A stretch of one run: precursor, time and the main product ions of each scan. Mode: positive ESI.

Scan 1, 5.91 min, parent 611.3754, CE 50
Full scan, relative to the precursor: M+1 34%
Peak m/z | rel. int.
----- | -----
70.065 | 100
178.094 | 18
213.123 | 47
605.359 | 15

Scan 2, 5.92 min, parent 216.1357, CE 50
Peak m/z | rel. int.
----- | -----
70.065 | 100
71.068 | 63

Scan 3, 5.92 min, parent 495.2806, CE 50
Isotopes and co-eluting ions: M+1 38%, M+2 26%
Peak m/z | rel. int.
----- | -----
54.109 | 21
70.065 | 63
228.427 | 100
283.371 | 17
353.671 | 16
384.142 | 19

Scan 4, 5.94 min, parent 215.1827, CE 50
Peak m/z | rel. int.
----- | -----
70.065 | 100

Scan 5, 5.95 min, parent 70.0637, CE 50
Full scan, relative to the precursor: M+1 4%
Peak m/z | rel. int.
----- | -----
43.054 | 1
68.049 | 1
70.065 | 100

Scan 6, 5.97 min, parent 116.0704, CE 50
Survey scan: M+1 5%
Peak m/z | rel. int.
----- | -----
70.065 | 100
116.071 | 20

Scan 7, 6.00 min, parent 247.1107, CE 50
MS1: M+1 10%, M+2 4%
Peak m/z | rel. int.
----- | -----
70.065 | 100

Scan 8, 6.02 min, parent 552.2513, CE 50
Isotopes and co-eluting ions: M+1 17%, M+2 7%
Peak m/z | rel. int.
----- | -----
70.065 | 100
247.111 | 10
293.303 | 8
313.210 | 7

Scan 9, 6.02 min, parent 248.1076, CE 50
Peak m/z | rel. int.
----- | -----
70.065 | 100
71.068 | 51

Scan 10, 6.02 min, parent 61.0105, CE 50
Peak m/z | rel. int.
----- | -----
45.987 | 7
47.328 | 1
56.689 | 1
61.011 | 100

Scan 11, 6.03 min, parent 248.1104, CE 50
Peak m/z | rel. int.
----- | -----
70.065 | 100
71.068 | 52

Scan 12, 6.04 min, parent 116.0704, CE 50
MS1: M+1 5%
Peak m/z | rel. int.
----- | -----
70.065 | 100
116.070 | 20

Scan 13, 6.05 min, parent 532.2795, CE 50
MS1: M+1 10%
Peak m/z | rel. int.
----- | -----
70.065 | 8
110.316 | 5
117.339 | 5
122.331 | 5
133.618 | 5
228.417 | 100
228.443 | 6
320.267 | 5
494.242 | 5

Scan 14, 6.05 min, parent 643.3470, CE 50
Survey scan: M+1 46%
Peak m/z | rel. int.
----- | -----
69.809 | 16
70.065 | 100
80.687 | 18
131.555 | 18
213.124 | 50
228.408 | 52

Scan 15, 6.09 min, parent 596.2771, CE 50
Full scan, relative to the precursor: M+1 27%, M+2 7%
Peak m/z | rel. int.
----- | -----
70.065 | 100
247.110 | 23
508.211 | 5

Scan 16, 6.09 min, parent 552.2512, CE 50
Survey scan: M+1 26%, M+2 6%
Peak m/z | rel. int.
----- | -----
70.065 | 100
102.193 | 6
131.691 | 5
228.417 | 92
236.724 | 6
247.112 | 17

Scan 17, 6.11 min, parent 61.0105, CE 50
Peak m/z | rel. int.
----- | -----
42.034 | 1
45.987 | 10
61.011 | 100

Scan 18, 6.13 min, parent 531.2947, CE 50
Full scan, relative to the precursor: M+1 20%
Peak m/z | rel. int.
----- | -----
70.065 | 100
72.081 | 56
116.859 | 66
209.130 | 59
213.941 | 58
226.154 | 84

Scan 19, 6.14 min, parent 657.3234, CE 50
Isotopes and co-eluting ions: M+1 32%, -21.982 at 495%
Peak m/z | rel. int.
----- | -----
70.065 | 70
124.075 | 29
308.159 | 100
372.156 | 89

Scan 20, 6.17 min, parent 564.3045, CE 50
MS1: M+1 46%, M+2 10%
Peak m/z | rel. int.
----- | -----
70.065 | 61
72.081 | 100
116.071 | 58
117.933 | 34
173.128 | 60
305.707 | 37

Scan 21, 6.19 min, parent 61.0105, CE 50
Peak m/z | rel. int.
----- | -----
40.072 | 1
42.034 | 2
43.942 | 1
45.509 | 1
45.987 | 9
48.555 | 1
61.011 | 100

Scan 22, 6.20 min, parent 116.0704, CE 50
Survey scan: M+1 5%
Peak m/z | rel. int.
----- | -----
70.065 | 100
116.070 | 20

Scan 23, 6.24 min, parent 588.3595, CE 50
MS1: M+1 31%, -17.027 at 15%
Peak m/z | rel. int.
----- | -----
66.060 | 31
70.065 | 58
86.096 | 100
97.969 | 31
116.071 | 83
215.138 | 59
243.134 | 34

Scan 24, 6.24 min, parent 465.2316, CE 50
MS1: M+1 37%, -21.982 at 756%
Peak m/z | rel. int.
----- | -----
70.065 | 20
86.096 | 24
110.071 | 19
348.205 | 14
350.204 | 33
447.226 | 13
465.230 | 100

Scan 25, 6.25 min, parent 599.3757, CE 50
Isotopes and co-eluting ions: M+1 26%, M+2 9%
Peak m/z | rel. int.
----- | -----
70.065 | 89
84.081 | 32
86.096 | 46
92.959 | 28
125.071 | 67
126.935 | 29
143.941 | 29
209.129 | 77
226.154 | 100

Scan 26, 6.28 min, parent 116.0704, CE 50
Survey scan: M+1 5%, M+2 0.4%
Peak m/z | rel. int.
----- | -----
70.065 | 100
116.070 | 20

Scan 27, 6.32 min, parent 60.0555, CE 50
Peak m/z | rel. int.
----- | -----
43.029 | 23
60.056 | 100

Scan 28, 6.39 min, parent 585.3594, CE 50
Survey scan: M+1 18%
Peak m/z | rel. int.
----- | -----
70.065 | 100
86.096 | 35
204.007 | 32
209.128 | 52
226.155 | 43
395.178 | 28
426.410 | 30
519.329 | 35

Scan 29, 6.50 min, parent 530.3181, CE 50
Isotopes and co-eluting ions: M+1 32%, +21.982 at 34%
Peak m/z | rel. int.
----- | -----
70.065 | 100
72.081 | 72
86.060 | 79
86.096 | 73
143.080 | 48
171.077 | 55
388.042 | 41
443.279 | 34
460.431 | 34

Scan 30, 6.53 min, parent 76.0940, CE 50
Peak m/z | rel. int.
----- | -----
58.065 | 6
59.068 | 100
60.067 | 14
76.094 | 76

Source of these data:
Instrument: Thermo Orbitrap Exploris 240
Run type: pooled QC
Run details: material: Bacterial cells
Dataset: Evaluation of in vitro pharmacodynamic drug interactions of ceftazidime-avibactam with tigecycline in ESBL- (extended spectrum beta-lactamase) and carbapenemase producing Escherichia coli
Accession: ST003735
